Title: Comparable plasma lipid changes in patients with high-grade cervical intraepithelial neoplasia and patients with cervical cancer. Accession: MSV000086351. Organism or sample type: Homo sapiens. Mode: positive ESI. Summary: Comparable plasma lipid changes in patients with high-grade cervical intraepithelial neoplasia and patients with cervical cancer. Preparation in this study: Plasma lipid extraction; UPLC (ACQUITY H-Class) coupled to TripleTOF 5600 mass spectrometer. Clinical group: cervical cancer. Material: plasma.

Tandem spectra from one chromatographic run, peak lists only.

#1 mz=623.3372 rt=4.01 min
w, <5%	623.5632	623.6232
m, 5-25%	623.1152	623.3127
s, 25-60%	623.3657	623.3727	623.4362	623.4644
vs, >60%	623.3233	623.3304	623.3374	623.3445	623.3550	623.4503

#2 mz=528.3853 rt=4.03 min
m, 5-25%	511.4084
s, 25-60%	528.3919
vs, >60%	528.3854

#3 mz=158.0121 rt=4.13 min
w, <5%	54.9881	57.9371	116.9478	139.9999
m, 5-25%	98.9612
vs, >60%	98.9753	98.9781	158.0093	158.0147

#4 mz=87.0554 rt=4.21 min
w, <5%	58.8874	59.0654	59.0773	70.0276	70.0702
m, 5-25%	59.0512	59.0610
s, 25-60%	87.0582
vs, >60%	87.0555

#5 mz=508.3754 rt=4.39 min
m, 5-25%	59.0664	118.1211	367.2017	404.9660	421.0361	435.2614	446.9618	448.1604	448.2890	456.0372	463.3377	463.9462
vs, >60%	508.3805

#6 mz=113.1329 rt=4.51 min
s, 25-60%	57.0724	67.0589	69.0519	70.0677	83.9475	85.0632	95.0483
vs, >60%	69.0331

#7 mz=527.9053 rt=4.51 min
m, 5-25%	111.1257	519.3913	519.9002	526.1494
vs, >60%	527.9042

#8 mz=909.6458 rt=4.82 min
w, <5%	452.8603	453.3716	625.3611	761.7686	772.5930	785.9834	787.7828	793.5991	798.7060	815.9925	817.9633	847.6494	847.7440
m, 5-25%	847.6946
s, 25-60%	909.6528
vs, >60%	909.6400

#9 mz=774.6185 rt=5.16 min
w, <5%	133.0861	652.7896	652.9015	660.7882	685.1465	712.7380	712.8398	712.9304	713.0059	714.8973	725.4188
s, 25-60%	774.6077
vs, >60%	774.6155	774.6234

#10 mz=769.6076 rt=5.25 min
w, <5%	452.1659	503.2239	696.1682
s, 25-60%	769.6152
vs, >60%	769.6034

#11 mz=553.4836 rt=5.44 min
w, <5%	88.1134	491.8127	491.9694	494.0650	535.4506	536.1603	536.4352
m, 5-25%	509.8541	536.4450	536.4548	536.4679
s, 25-60%	553.4802
vs, >60%	553.4902

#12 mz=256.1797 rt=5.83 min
m, 5-25%	89.0602	127.0855	133.0830	196.9118	196.9177	214.1517
s, 25-60%	239.1504	239.1548
vs, >60%	239.1439

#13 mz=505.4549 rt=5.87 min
m, 5-25%	370.7328	447.2459	496.8668	497.3803
s, 25-60%	59.0611	59.0677	496.8731
vs, >60%	505.4479	505.4543	505.4606

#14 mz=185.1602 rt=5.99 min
m, 5-25%	53.0442
s, 25-60%	84.0809	126.0855	142.9324	144.0290	167.1075
vs, >60%	185.1628

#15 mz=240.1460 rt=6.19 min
s, 25-60%	58.0792	223.1749
vs, >60%	127.0904	180.9707	198.0913

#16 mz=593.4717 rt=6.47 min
w, <5%	593.6080
m, 5-25%	593.3361	593.3670	593.5081	593.5357	593.9144	593.9351	593.9523
s, 25-60%	593.4359	593.4841	593.4978
vs, >60%	593.4462	593.4531	593.4634	593.4737

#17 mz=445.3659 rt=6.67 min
vs, >60%	59.0610	186.1178	341.0180	428.3684	428.3801	428.3918	445.3628

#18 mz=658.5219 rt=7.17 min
m, 5-25%	497.3705	497.3989	641.4791
s, 25-60%	497.3800	497.3894
vs, >60%	658.5134	658.5206

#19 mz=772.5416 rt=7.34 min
m, 5-25%	166.0992	279.3147	684.8373	688.6991	708.5286
vs, >60%	772.5383

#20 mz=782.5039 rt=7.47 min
m, 5-25%	184.0744	677.5645	697.5102	697.5289
vs, >60%	782.4968	782.5046

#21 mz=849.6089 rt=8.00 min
m, 5-25%	570.5316	571.5377	571.5546	832.5500
s, 25-60%	572.5447	572.5515	756.5322	832.5664	832.5827	832.5908	832.6112
vs, >60%	849.6039	849.6204

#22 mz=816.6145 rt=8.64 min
s, 25-60%	758.5386	758.5463	758.5541	758.5697
vs, >60%	816.6094	816.6215

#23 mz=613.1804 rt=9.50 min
m, 5-25%	177.1163	209.0345	284.0573	355.0848	356.0385	356.0706	357.0710	358.0649	611.6176
vs, >60%	613.1735	613.1840

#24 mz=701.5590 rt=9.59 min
m, 5-25%	521.4958	521.5120	539.5206	683.5266	683.5341
s, 25-60%	683.5414	683.5562	683.5636	683.5746
vs, >60%	701.5519	701.5632

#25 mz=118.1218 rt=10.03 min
m, 5-25%	58.0689	58.0732	72.0836	76.0374	76.0768	86.1029	100.1149	101.1183	101.1353
s, 25-60%	86.0963	86.0990
vs, >60%	118.1201

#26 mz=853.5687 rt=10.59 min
m, 5-25%	795.5865	795.6024	836.5955	836.6323
s, 25-60%	836.6077
vs, >60%	853.5626	853.5790

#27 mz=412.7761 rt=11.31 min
m, 5-25%	319.2065
s, 25-60%	319.1838	319.1889	319.1964	412.7780
vs, >60%	412.7723

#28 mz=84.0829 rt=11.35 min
w, <5%	84.0490
m, 5-25%	84.0879
vs, >60%	84.0801	84.0840

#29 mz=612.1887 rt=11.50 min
m, 5-25%	160.1178	222.0892	356.0733	357.0738	360.0810	595.4677
vs, >60%	612.1878

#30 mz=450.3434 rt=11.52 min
m, 5-25%	59.0733	59.0885	60.0646	84.0788	127.1449	196.0783	259.0763	309.1538	371.1330	390.2466	440.7618
s, 25-60%	59.0603
vs, >60%	450.3409	450.3499
